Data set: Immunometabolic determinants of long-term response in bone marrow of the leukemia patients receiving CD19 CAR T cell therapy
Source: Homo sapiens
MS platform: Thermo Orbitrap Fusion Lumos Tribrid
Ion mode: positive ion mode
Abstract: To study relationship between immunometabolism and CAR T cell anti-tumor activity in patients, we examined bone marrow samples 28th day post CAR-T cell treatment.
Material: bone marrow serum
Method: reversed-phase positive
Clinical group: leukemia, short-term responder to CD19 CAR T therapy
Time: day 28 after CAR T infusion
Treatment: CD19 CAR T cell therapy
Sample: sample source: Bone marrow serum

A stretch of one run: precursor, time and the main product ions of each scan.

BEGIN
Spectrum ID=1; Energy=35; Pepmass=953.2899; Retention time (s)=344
#MZ;Abund [%]
953.288;100.0
927.273;26.5
927.107;14.0
926.939;20.2
926.772;13.6
912.132;33.9
911.990;56.1
911.847;84.8
911.703;71.1
911.560;76.2
911.419;36.4
911.273;14.2
893.426;23.1
893.260;28.2
893.093;25.2
892.926;22.6
794.950;22.7
794.806;22.9
794.663;20.0
765.938;15.1
765.651;14.9
765.509;15.1
END

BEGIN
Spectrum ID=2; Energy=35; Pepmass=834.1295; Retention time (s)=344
#MZ;Abund [%]
834.129;58.1
818.102;25.3
817.958;42.5
817.814;25.5
817.671;37.4
798.116;25.5
797.993;56.5
797.867;67.6
797.742;57.4
797.615;45.9
794.950;57.4
794.807;79.6
794.664;100.0
794.521;42.1
765.939;35.0
765.797;49.3
765.653;49.3
765.509;42.5
292.103;32.3
274.092;74.6
204.086;27.0
186.076;26.9
END

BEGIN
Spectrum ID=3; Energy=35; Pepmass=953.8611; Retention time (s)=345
#MZ;Abund [%]
953.860;35.7
927.440;22.7
927.270;29.9
926.938;28.0
912.274;36.3
912.131;63.5
911.990;63.8
911.845;89.7
911.702;98.2
911.561;100.0
893.427;32.3
893.258;30.3
893.092;48.3
892.926;21.0
870.117;21.8
794.950;19.3
794.807;27.0
794.663;25.8
765.794;26.8
204.086;22.4
149.618;21.5
149.608;22.2
END

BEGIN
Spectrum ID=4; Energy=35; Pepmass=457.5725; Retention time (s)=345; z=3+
#MZ;Abund [%]
835.403;24.8
721.361;22.7
565.291;53.0
564.790;86.0
556.278;28.1
518.292;31.8
511.269;24.9
510.266;100.0
500.771;26.9
500.270;59.1
491.756;26.9
422.720;25.3
422.219;57.1
413.706;21.3
389.250;78.0
276.166;91.5
269.124;23.0
225.123;25.0
215.138;45.3
197.128;87.7
175.119;46.7
102.055;52.5
END

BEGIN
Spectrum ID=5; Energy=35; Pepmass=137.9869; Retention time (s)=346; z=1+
#MZ;Abund [%]
137.986;12.7
114.971;77.3
96.960;26.8
95.085;4.6
81.070;6.1
78.949;100.0
55.934;23.1
END

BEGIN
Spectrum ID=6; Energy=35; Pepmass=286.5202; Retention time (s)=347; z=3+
#MZ;Abund [%]
484.312;4.8
467.261;7.8
356.229;9.0
339.203;4.9
325.223;5.8
307.212;7.8
298.195;4.9
297.702;7.5
268.165;16.8
260.197;21.1
183.113;41.5
147.113;41.9
138.091;5.0
130.086;39.6
129.102;89.5
112.076;4.8
102.055;4.8
101.071;6.0
86.096;79.2
85.084;4.5
84.081;100.0
84.044;56.1
END

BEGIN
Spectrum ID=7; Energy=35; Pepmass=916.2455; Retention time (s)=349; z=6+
#MZ;Abund [%]
1045.749;11.9
916.244;64.8
868.229;32.0
868.062;48.8
867.895;100.0
867.728;79.7
867.561;62.3
867.394;22.7
840.885;12.3
837.001;15.9
836.801;16.7
836.601;18.7
836.400;16.5
819.379;17.2
819.212;14.8
819.046;12.9
731.348;14.5
697.670;12.8
697.502;13.8
697.335;13.0
204.086;11.3
186.076;12.9
END

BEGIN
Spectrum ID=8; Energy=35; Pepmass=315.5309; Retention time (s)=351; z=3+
#MZ;Abund [%]
629.434;6.9
501.339;8.1
420.771;12.1
420.271;18.4
365.256;16.3
364.754;43.4
260.196;10.6
217.082;16.6
214.155;6.6
205.097;7.1
189.087;43.5
183.113;7.5
171.076;14.4
154.050;13.6
147.113;35.8
130.086;33.6
129.102;100.0
126.055;28.2
102.055;11.7
86.096;54.3
84.081;95.8
84.044;21.2
END

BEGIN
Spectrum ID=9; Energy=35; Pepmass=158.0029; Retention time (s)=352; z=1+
#MZ;Abund [%]
125.002;23.2
116.966;3.4
106.992;51.7
97.007;90.7
95.085;4.6
93.946;3.3
80.945;5.0
78.997;100.0
75.935;4.8
63.002;3.7
60.986;21.5
END

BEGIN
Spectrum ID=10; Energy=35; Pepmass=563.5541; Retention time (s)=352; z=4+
#MZ;Abund [%]
828.965;10.5
828.464;11.5
806.415;17.2
709.362;13.6
627.346;28.5
626.845;68.0
626.343;100.0
613.349;12.3
612.847;26.9
612.346;40.6
597.282;20.4
596.278;67.8
563.553;26.2
515.286;11.1
514.951;11.1
509.246;21.1
482.934;26.9
482.600;28.1
450.918;19.9
450.583;42.0
450.249;55.4
417.898;11.0
END

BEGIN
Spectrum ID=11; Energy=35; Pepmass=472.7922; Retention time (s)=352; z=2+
#MZ;Abund [%]
472.791;100.0
373.279;4.8
217.082;12.4
189.087;15.6
178.288;7.0
149.655;4.7
149.637;6.7
149.628;15.5
149.619;25.8
149.608;25.4
149.599;16.3
149.590;6.9
149.580;5.6
147.112;13.7
130.086;13.8
129.102;25.0
126.055;5.1
120.080;5.7
102.055;5.9
86.096;23.1
84.080;25.2
84.044;4.5
END

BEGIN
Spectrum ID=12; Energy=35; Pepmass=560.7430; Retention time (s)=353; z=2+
#MZ;Abund [%]
760.350;32.5
613.282;36.6
560.742;40.7
552.239;17.1
551.738;30.2
542.732;32.1
484.239;25.4
397.207;16.6
343.124;22.0
269.113;20.4
249.123;14.2
216.134;39.2
182.081;42.7
178.285;15.8
173.055;28.3
171.076;14.3
145.060;19.0
136.075;23.3
129.102;100.0
127.050;39.1
120.080;47.6
84.080;30.0
END

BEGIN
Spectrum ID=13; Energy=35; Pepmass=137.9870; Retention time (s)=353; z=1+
#MZ;Abund [%]
137.986;9.1
114.971;68.9
96.960;24.1
95.085;3.1
81.070;6.1
78.949;100.0
65.038;3.4
55.934;25.4
END

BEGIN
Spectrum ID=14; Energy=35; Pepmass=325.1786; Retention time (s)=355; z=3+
#MZ;Abund [%]
559.330;18.0
431.272;22.2
429.751;11.3
373.710;36.3
373.208;70.8
364.695;15.2
284.865;9.1
271.656;12.9
201.123;100.0
183.113;11.7
170.060;27.3
159.091;81.9
158.060;14.1
156.102;9.3
141.102;23.8
132.080;26.6
130.065;29.2
129.102;13.7
88.039;24.5
86.096;49.5
84.081;15.1
84.044;20.0
END

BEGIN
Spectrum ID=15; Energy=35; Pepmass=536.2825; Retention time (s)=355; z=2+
#MZ;Abund [%]
904.469;7.8
903.466;19.6
807.416;5.0
806.413;13.7
709.361;4.2
596.278;11.7
536.282;100.0
501.265;8.1
500.764;15.0
452.739;19.7
452.237;48.0
403.711;5.4
266.150;4.5
195.113;4.1
183.149;10.2
175.119;4.0
169.097;30.5
141.102;47.8
136.076;3.8
126.055;6.5
98.060;8.3
86.096;5.0
END

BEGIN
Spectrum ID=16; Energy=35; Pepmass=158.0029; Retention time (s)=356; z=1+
#MZ;Abund [%]
125.002;22.5
106.992;53.6
97.007;89.0
80.945;5.0
78.997;100.0
75.935;5.8
63.002;6.2
60.986;22.4
56.965;3.2
END

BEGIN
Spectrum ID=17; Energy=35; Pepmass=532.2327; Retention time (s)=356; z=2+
#MZ;Abund [%]
760.350;20.0
613.282;37.7
514.723;16.7
514.221;30.1
514.105;34.1
484.239;27.2
431.202;25.1
422.197;29.4
286.103;39.2
249.123;18.2
221.128;30.5
216.134;36.8
203.066;17.8
182.081;19.3
178.286;24.0
175.071;25.3
157.060;16.5
136.075;17.1
129.102;100.0
120.080;50.7
84.080;24.6
84.044;21.2
END

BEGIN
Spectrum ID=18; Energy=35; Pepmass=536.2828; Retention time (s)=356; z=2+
#MZ;Abund [%]
905.471;15.5
904.469;40.0
807.417;22.1
597.281;16.5
596.277;12.4
537.787;31.9
501.766;13.1
501.265;36.4
453.240;36.2
452.739;100.0
452.237;20.2
404.213;8.6
183.149;20.8
178.291;14.6
175.119;8.9
170.100;14.2
169.097;60.8
142.106;20.3
141.102;93.5
126.055;14.1
98.060;16.9
86.096;12.0
END

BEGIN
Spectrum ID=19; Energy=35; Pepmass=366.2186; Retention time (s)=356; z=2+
#MZ;Abund [%]
619.348;4.0
618.345;8.4
504.322;3.1
503.318;8.9
366.218;5.7
361.244;3.1
341.145;4.3
260.196;5.4
258.108;4.4
229.118;10.1
201.123;7.0
187.144;4.2
187.071;11.1
183.113;3.6
159.076;10.4
147.112;9.7
130.086;6.6
129.102;7.1
87.100;4.7
86.096;100.0
84.081;6.5
69.070;7.1
END

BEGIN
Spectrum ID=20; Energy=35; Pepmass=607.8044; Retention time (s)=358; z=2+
#MZ;Abund [%]
983.459;22.7
982.455;42.2
964.445;19.9
954.461;16.1
835.405;22.6
607.803;72.4
548.776;37.3
548.274;55.6
539.269;15.7
534.276;19.7
528.277;27.2
510.266;30.9
491.732;56.3
482.727;28.1
455.187;14.0
326.145;15.6
233.149;13.7
215.138;30.6
197.128;23.7
120.065;25.7
102.055;34.8
86.096;100.0
END

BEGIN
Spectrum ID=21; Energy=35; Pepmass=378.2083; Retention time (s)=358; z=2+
#MZ;Abund [%]
560.289;8.4
559.287;22.2
378.208;11.6
334.195;4.2
333.192;22.8
329.175;26.0
328.674;61.0
324.155;4.2
316.165;4.5
288.171;6.7
227.103;17.0
199.108;11.4
197.128;15.7
169.133;23.6
159.092;17.2
147.113;7.8
130.086;6.6
129.102;7.7
98.060;8.7
84.081;9.9
72.081;44.4
70.065;100.0
END

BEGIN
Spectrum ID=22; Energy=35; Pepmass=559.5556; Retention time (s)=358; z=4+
#MZ;Abund [%]
820.968;10.5
806.415;15.5
709.362;11.9
619.348;26.7
618.847;74.6
618.346;100.0
605.352;9.0
604.850;26.1
604.349;33.0
597.282;20.4
596.279;63.6
559.555;23.0
509.953;10.4
509.619;9.2
509.246;18.7
477.937;9.7
477.603;20.8
477.268;23.0
445.586;15.8
445.252;44.0
444.918;51.4
412.567;8.8
END

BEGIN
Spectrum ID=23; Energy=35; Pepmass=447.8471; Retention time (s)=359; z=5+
#MZ;Abund [%]
619.348;10.8
618.847;30.7
618.345;45.4
604.850;7.8
604.349;11.9
597.283;14.3
596.278;52.1
509.246;22.1
477.602;8.8
477.268;11.5
452.225;11.3
445.586;13.2
445.251;36.1
444.917;55.6
444.444;7.8
413.569;7.0
413.235;24.9
412.901;62.9
412.567;100.0
403.235;8.3
298.643;8.8
136.076;8.9
END

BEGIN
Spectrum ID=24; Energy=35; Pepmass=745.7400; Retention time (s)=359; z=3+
#MZ;Abund [%]
1169.610;2.6
1168.607;3.3
1001.522;1.5
1000.518;2.5
976.505;2.2
976.003;1.5
903.467;1.6
847.463;1.8
846.961;1.4
806.414;1.5
745.740;100.0
740.733;2.7
740.399;4.0
740.067;3.1
618.847;1.8
618.346;2.2
604.348;1.4
543.288;1.4
534.802;1.6
534.301;2.9
175.119;2.2
136.075;2.4
END

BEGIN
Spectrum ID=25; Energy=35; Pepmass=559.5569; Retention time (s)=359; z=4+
#MZ;Abund [%]
820.968;11.0
806.414;14.8
709.362;12.4
666.872;9.1
619.849;10.9
619.348;33.2
618.847;76.4
618.346;100.0
605.351;11.8
604.850;24.0
604.349;35.6
597.281;22.8
596.278;64.7
559.555;23.3
509.619;9.7
509.246;18.7
477.936;11.9
477.602;20.6
477.268;24.5
445.585;22.1
445.251;50.0
444.917;52.1
END

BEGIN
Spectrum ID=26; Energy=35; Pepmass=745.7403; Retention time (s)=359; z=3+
#MZ;Abund [%]
1170.610;20.6
1169.611;48.6
1168.610;21.7
1001.522;32.3
1000.519;20.1
976.506;39.1
904.468;21.6
903.468;24.1
847.466;21.6
747.407;100.0
745.737;35.3
741.069;19.6
740.733;44.8
740.398;62.0
618.847;23.6
534.802;20.6
534.301;27.7
183.149;19.6
178.286;45.6
175.119;22.2
136.075;36.5
115.086;20.5
END

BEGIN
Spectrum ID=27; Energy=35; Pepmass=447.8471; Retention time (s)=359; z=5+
#MZ;Abund [%]
619.348;12.0
618.847;33.7
618.346;52.2
604.850;9.1
604.349;13.7
597.283;18.6
596.278;52.9
509.246;27.0
477.602;10.3
477.268;13.5
452.225;11.8
445.586;15.4
445.252;39.1
444.917;61.8
444.444;7.7
413.569;7.1
413.235;28.7
412.900;72.5
412.567;100.0
298.643;10.9
279.045;12.2
136.075;10.7
END

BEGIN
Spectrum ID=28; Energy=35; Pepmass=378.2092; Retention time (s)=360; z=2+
#MZ;Abund [%]
560.289;17.0
559.286;6.5
334.195;11.9
333.192;14.2
329.676;12.5
329.175;58.3
328.673;8.8
227.102;14.4
199.107;9.2
197.128;13.3
170.137;5.9
169.133;20.0
160.095;5.4
159.091;15.6
147.112;6.8
130.086;5.9
129.102;7.5
98.060;8.4
84.081;9.6
72.081;40.8
71.068;12.8
70.065;100.0
END

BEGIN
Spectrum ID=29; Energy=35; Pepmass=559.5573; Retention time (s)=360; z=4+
#MZ;Abund [%]
820.965;12.8
806.412;10.8
709.362;12.3
619.849;16.9
619.347;47.5
618.847;100.0
618.345;64.8
605.351;17.1
604.849;32.3
604.347;17.6
597.281;31.6
596.278;57.2
547.647;10.7
509.953;14.8
509.245;18.1
477.936;12.1
477.602;29.1
477.268;11.9
445.585;29.1
445.251;57.7
444.917;27.6
178.284;15.0
END

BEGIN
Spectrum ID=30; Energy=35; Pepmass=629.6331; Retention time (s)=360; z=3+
#MZ;Abund [%]
973.460;3.6
914.421;3.7
826.393;6.6
679.325;6.0
629.630;100.0
564.298;4.0
531.248;3.8
458.216;4.7
457.715;10.7
431.226;5.2
422.697;3.8
422.196;12.5
392.214;3.6
386.677;8.0
322.658;3.7
322.156;14.9
305.182;4.0
294.167;6.6
277.140;3.8
204.134;4.7
120.080;15.4
110.071;4.2
END

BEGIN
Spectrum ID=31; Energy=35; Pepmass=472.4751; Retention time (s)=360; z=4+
#MZ;Abund [%]
914.421;9.0
679.324;14.8
662.797;11.2
662.297;15.8
564.298;15.0
531.750;23.6
531.248;42.6
517.251;8.5
468.473;18.7
468.222;26.9
467.972;28.7
463.251;14.9
458.216;22.5
457.715;42.8
422.697;13.0
422.196;26.5
392.213;21.2
386.678;15.7
322.156;20.3
305.182;8.2
204.134;12.5
120.081;100.0
END

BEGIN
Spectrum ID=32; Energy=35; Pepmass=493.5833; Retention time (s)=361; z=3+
#MZ;Abund [%]
814.427;16.3
813.424;33.0
684.367;17.9
667.359;31.0
666.356;100.0
648.305;37.5
619.309;24.4
618.807;35.0
562.274;24.8
561.273;85.1
481.910;18.9
481.576;23.7
476.240;15.8
475.906;26.6
475.573;30.6
474.242;54.4
403.205;46.4
281.140;15.9
215.139;30.7
197.128;16.8
175.119;15.9
120.081;91.1
END

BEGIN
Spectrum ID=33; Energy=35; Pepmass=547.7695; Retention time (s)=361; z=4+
#MZ;Abund [%]
809.416;9.8
808.918;13.1
744.896;20.8
744.396;23.6
697.667;16.1
697.333;37.4
696.999;24.9
680.850;10.7
659.653;19.8
659.319;35.5
658.984;24.9
642.852;10.3
642.352;17.9
618.847;9.7
618.345;13.1
547.768;100.0
544.012;18.3
543.763;28.5
543.512;16.7
444.917;9.5
214.118;12.2
120.080;39.0
END

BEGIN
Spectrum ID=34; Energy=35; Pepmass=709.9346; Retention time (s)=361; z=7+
#MZ;Abund [%]
831.406;7.2
830.904;8.2
811.083;7.8
810.916;8.9
810.749;7.1
810.582;10.5
810.415;6.6
773.896;4.6
709.934;100.0
707.933;3.4
707.648;8.0
707.505;7.6
707.362;6.5
661.746;5.8
661.546;6.6
661.346;6.3
656.148;5.0
655.947;6.8
655.747;7.9
178.289;4.6
129.102;15.0
106.049;6.7
END

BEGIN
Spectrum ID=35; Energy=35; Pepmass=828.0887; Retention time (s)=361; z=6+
#MZ;Abund [%]
993.506;1.7
936.478;1.2
935.975;2.0
831.408;2.2
830.905;2.7
828.091;100.0
826.431;1.3
825.423;1.4
825.256;2.0
822.420;1.2
810.750;1.4
810.583;1.2
774.148;2.2
773.897;2.3
773.648;1.5
745.388;1.3
244.129;1.5
240.134;1.8
226.118;2.7
213.087;1.3
178.288;1.9
129.102;11.0
END

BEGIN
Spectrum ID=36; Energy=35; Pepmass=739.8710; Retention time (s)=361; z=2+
#MZ;Abund [%]
1064.498;0.7
967.421;2.1
796.376;0.8
795.373;3.0
739.870;100.0
731.363;4.3
730.865;3.2
685.370;0.9
684.366;3.0
675.852;0.7
675.347;1.5
666.353;1.1
512.318;0.7
386.177;0.8
243.133;1.3
215.138;4.7
197.128;0.9
178.286;1.5
175.119;1.6
158.092;0.8
120.080;1.2
112.087;1.0
END

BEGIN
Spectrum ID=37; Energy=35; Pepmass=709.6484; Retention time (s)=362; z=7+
#MZ;Abund [%]
831.404;24.4
830.904;36.1
810.914;20.9
810.748;31.0
810.582;28.8
810.416;19.0
774.147;17.9
709.647;100.0
707.647;25.0
707.503;22.0
707.361;25.4
707.217;22.2
661.746;14.6
661.544;25.3
661.344;20.4
656.148;24.0
655.947;15.0
655.746;24.3
655.547;17.6
178.289;19.9
129.102;64.2
106.049;23.3
END

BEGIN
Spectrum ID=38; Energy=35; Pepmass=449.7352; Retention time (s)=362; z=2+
#MZ;Abund [%]
640.377;16.7
570.342;21.3
569.340;64.2
473.290;12.1
472.287;47.3
385.256;10.2
320.692;18.7
312.119;13.1
285.675;35.8
285.174;100.0
272.172;15.1
259.092;20.9
241.082;26.9
231.098;28.8
213.087;11.7
195.076;11.8
185.092;8.7
173.128;9.1
167.081;12.9
116.070;14.2
102.055;21.0
84.044;32.4
END

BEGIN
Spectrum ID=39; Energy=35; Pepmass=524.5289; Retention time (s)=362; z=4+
#MZ;Abund [%]
828.965;18.4
828.464;16.7
639.012;22.3
638.677;15.0
627.346;30.5
626.844;78.4
626.343;100.0
620.005;22.6
619.670;16.8
612.847;23.7
612.346;37.3
515.285;14.0
482.934;22.1
482.600;23.3
450.917;18.6
450.583;46.1
450.249;50.4
417.898;20.0
239.103;29.5
182.081;55.7
165.054;21.6
136.076;49.5
END

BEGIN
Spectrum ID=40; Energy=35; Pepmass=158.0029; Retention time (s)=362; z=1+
#MZ;Abund [%]
125.002;23.6
106.992;52.3
97.007;86.1
80.945;6.2
78.997;100.0
75.935;6.7
60.986;20.5
56.965;3.0
END

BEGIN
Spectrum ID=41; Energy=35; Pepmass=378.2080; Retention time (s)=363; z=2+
#MZ;Abund [%]
560.289;7.1
559.286;23.3
378.207;10.7
333.192;19.8
329.175;24.8
328.673;50.6
316.165;4.8
288.171;7.0
227.103;15.4
199.108;10.4
197.128;14.5
169.133;22.4
159.091;17.6
147.113;6.5
130.086;5.9
129.102;7.0
116.070;6.6
98.060;7.5
84.081;10.3
72.081;42.0
71.068;4.3
70.065;100.0
END

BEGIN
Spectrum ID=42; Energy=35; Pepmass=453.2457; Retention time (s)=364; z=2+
#MZ;Abund [%]
646.334;12.4
645.331;37.6
574.294;11.6
453.246;16.7
446.254;4.7
445.252;20.6
332.197;6.3
262.163;4.5
261.160;28.1
243.145;4.0
234.168;6.3
233.165;60.0
230.050;3.6
201.087;4.7
178.285;4.9
175.119;9.5
173.092;4.2
158.092;5.3
129.102;3.6
121.084;7.5
120.081;100.0
86.096;33.1
END

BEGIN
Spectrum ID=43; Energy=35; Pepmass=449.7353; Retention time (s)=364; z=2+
#MZ;Abund [%]
641.381;13.5
571.346;18.9
570.344;64.8
569.341;31.0
473.291;39.3
472.288;27.5
321.195;18.1
312.119;11.6
286.176;27.3
285.675;100.0
285.174;51.9
272.171;19.9
259.092;18.4
241.082;23.5
231.097;21.3
195.076;12.4
167.081;15.2
157.097;11.5
120.080;13.5
116.070;19.4
102.055;27.2
84.044;47.3
END

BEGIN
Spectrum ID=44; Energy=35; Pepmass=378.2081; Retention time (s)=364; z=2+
#MZ;Abund [%]
642.336;6.3
560.290;13.8
408.236;5.6
370.197;5.6
334.195;11.2
333.192;9.3
329.676;9.4
329.175;41.5
328.673;5.7
227.103;8.5
203.102;10.2
197.128;7.3
169.133;14.4
159.091;10.8
147.112;6.0
120.080;14.2
116.070;77.9
98.060;6.9
84.080;8.2
72.080;31.0
71.068;10.6
70.065;100.0
END

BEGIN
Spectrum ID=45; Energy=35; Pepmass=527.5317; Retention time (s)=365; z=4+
#MZ;Abund [%]
806.415;7.7
756.921;6.9
756.419;7.2
709.363;6.5
603.327;5.5
602.826;7.3
597.282;12.9
596.279;39.1
555.301;23.0
554.800;68.0
554.299;100.0
541.304;6.1
540.803;17.0
540.302;26.5
509.246;11.7
467.255;5.4
452.226;5.3
434.905;11.5
434.570;12.1
402.554;12.5
402.219;15.6
298.643;5.2
END

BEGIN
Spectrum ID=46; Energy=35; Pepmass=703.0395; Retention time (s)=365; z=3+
#MZ;Abund [%]
1169.612;3.3
1168.608;3.8
1001.521;2.2
1000.519;3.3
976.507;2.0
903.467;2.8
806.415;2.8
703.040;100.0
698.034;5.2
697.700;6.6
697.366;5.2
670.315;2.3
554.800;2.9
554.298;4.2
540.301;2.1
486.229;2.6
470.754;2.4
470.253;3.3
415.193;2.2
241.129;2.8
175.118;3.2
136.075;3.8
END

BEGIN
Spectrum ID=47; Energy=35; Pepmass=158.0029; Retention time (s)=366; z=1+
#MZ;Abund [%]
125.002;22.9
106.992;48.3
97.007;82.8
95.085;3.2
93.946;3.0
80.945;3.5
78.997;100.0
75.935;7.6
70.065;3.5
63.002;4.4
60.986;21.1
56.965;3.4
END

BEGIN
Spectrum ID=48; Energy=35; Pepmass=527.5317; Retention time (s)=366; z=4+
#MZ;Abund [%]
806.413;8.0
756.921;8.3
756.419;7.3
709.362;6.6
603.326;6.3
602.825;7.4
597.281;15.9
596.278;39.9
555.802;9.0
555.301;30.4
554.800;77.0
554.299;100.0
541.304;6.2
540.803;19.7
540.301;23.9
509.246;12.7
435.239;5.9
434.904;12.3
434.570;10.4
402.888;6.6
402.553;11.6
402.219;12.6
END

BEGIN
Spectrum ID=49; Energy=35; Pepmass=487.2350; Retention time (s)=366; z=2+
#MZ;Abund [%]
680.326;5.3
679.324;16.1
564.297;5.8
487.234;16.1
463.251;3.8
392.213;4.2
305.181;4.4
295.144;7.4
270.108;3.1
268.152;4.0
267.149;27.0
204.134;7.8
199.071;4.2
178.292;9.8
178.282;4.8
129.102;4.1
121.084;8.8
120.080;100.0
END

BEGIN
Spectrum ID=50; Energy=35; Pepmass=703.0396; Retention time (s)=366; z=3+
#MZ;Abund [%]
1169.611;75.4
1168.609;40.4
1025.032;36.8
1001.527;36.7
968.008;33.8
967.500;56.1
904.468;39.2
704.834;41.8
704.710;100.0
698.368;36.6
698.033;82.7
697.702;79.8
554.800;58.2
554.299;38.1
500.767;38.4
470.755;42.4
470.253;48.6
241.129;51.4
178.289;46.8
175.119;47.8
136.075;45.7
112.087;39.3
END

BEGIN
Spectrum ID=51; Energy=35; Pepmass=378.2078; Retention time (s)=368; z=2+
#MZ;Abund [%]
560.290;8.6
559.287;23.2
378.207;12.3
333.192;23.3
329.175;24.1
328.673;56.6
316.165;5.1
288.170;6.1
280.146;4.1
227.102;17.8
199.107;10.4
197.128;16.3
170.060;3.9
169.133;22.7
159.091;16.3
147.112;8.8
130.086;6.8
129.102;4.8
98.060;7.6
84.080;10.0
72.080;42.8
70.065;100.0
END

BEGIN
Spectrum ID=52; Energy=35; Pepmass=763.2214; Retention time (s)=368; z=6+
#MZ;Abund [%]
862.440;7.1
862.239;9.6
839.832;9.5
839.631;14.3
839.431;21.7
839.231;14.1
816.827;10.5
816.626;13.0
816.426;20.3
816.225;15.1
793.617;11.6
793.416;7.9
767.808;11.1
767.608;9.3
763.222;100.0
760.719;16.0
760.552;19.5
760.385;27.3
760.219;20.7
760.052;11.8
742.001;8.6
741.800;9.3
END

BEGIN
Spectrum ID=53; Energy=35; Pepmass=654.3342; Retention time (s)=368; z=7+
#MZ;Abund [%]
894.200;21.4
799.159;20.1
798.909;22.7
770.402;21.5
770.152;19.5
716.163;24.2
715.962;41.4
715.762;53.9
715.561;51.9
715.361;27.3
712.358;23.0
712.158;24.5
711.958;19.4
709.372;19.2
677.370;16.0
654.334;29.6
651.904;21.4
597.281;31.6
596.279;100.0
509.246;35.5
452.225;19.4
298.643;23.3
END

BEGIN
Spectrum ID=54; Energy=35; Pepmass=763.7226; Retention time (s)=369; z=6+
#MZ;Abund [%]
862.438;22.1
862.238;34.8
839.832;21.6
839.631;33.8
839.430;69.3
839.229;45.1
817.026;21.4
816.826;31.6
816.625;35.6
816.424;59.5
816.224;47.4
793.616;37.1
793.416;21.8
767.807;43.0
767.606;37.0
763.722;100.0
760.719;34.2
760.550;51.2
760.383;97.4
760.217;65.3
760.051;24.1
741.999;34.7
END

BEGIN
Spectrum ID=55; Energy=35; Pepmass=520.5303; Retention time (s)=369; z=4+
#MZ;Abund [%]
820.968;19.0
820.467;16.0
633.681;17.4
633.346;13.3
619.349;31.4
618.848;77.8
618.346;100.0
614.674;17.1
614.338;14.9
604.851;24.5
604.350;33.9
477.603;19.9
477.269;20.0
445.586;21.9
445.252;44.7
444.918;49.6
412.902;14.1
412.567;17.0
239.103;26.0
182.081;52.3
165.055;22.2
136.076;47.2
END

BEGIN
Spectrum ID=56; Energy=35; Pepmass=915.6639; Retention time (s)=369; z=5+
#MZ;Abund [%]
1168.609;1.4
1106.510;1.2
1106.009;1.7
1105.504;1.5
1000.512;1.1
915.664;100.0
912.460;4.1
912.261;3.8
912.060;3.8
904.254;1.2
903.468;1.5
852.177;1.4
816.824;1.5
816.627;1.9
816.425;2.2
816.226;3.1
816.023;1.6
806.411;1.2
789.103;1.8
788.770;2.1
788.436;2.4
178.288;5.0
END

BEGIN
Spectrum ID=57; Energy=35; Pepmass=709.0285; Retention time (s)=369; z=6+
#MZ;Abund [%]
953.747;35.0
953.496;43.0
852.686;72.1
852.435;97.8
852.185;69.0
851.933;35.6
814.818;64.0
814.618;83.7
814.417;79.0
803.613;39.5
803.414;70.2
803.214;56.7
803.012;54.5
780.605;39.8
763.400;37.6
763.200;51.1
762.998;49.9
762.798;54.5
706.026;34.7
239.103;60.0
182.081;100.0
136.076;78.6
END

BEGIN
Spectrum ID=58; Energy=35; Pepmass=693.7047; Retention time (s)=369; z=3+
#MZ;Abund [%]
950.518;23.3
950.016;29.2
921.505;25.4
864.484;24.6
821.470;33.1
820.969;66.7
820.467;48.9
807.472;27.2
806.971;49.3
806.470;38.2
693.704;100.0
619.349;24.0
618.848;61.3
618.346;76.8
604.850;23.9
604.349;29.1
445.252;27.7
444.918;24.5
440.178;24.8
239.103;34.6
182.081;50.8
136.076;39.8
END

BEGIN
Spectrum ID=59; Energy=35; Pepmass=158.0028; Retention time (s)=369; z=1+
#MZ;Abund [%]
125.002;24.7
116.966;3.9
106.992;53.0
97.007;90.0
95.085;4.7
93.946;3.5
80.945;6.6
78.997;100.0
75.935;8.3
70.065;4.1
63.002;3.8
60.986;22.7
56.965;4.2
END

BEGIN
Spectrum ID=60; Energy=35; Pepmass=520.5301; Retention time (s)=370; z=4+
#MZ;Abund [%]
820.968;25.7
820.466;19.6
633.680;22.6
619.349;45.4
618.847;87.1
618.346;100.0
614.673;18.7
604.850;27.3
604.349;32.8
589.662;16.0
509.954;14.4
477.603;20.6
477.268;21.2
445.586;26.2
445.252;55.6
444.917;44.7
412.901;17.5
412.567;18.1
239.103;30.6
182.081;61.0
165.055;27.3
136.076;53.8
END
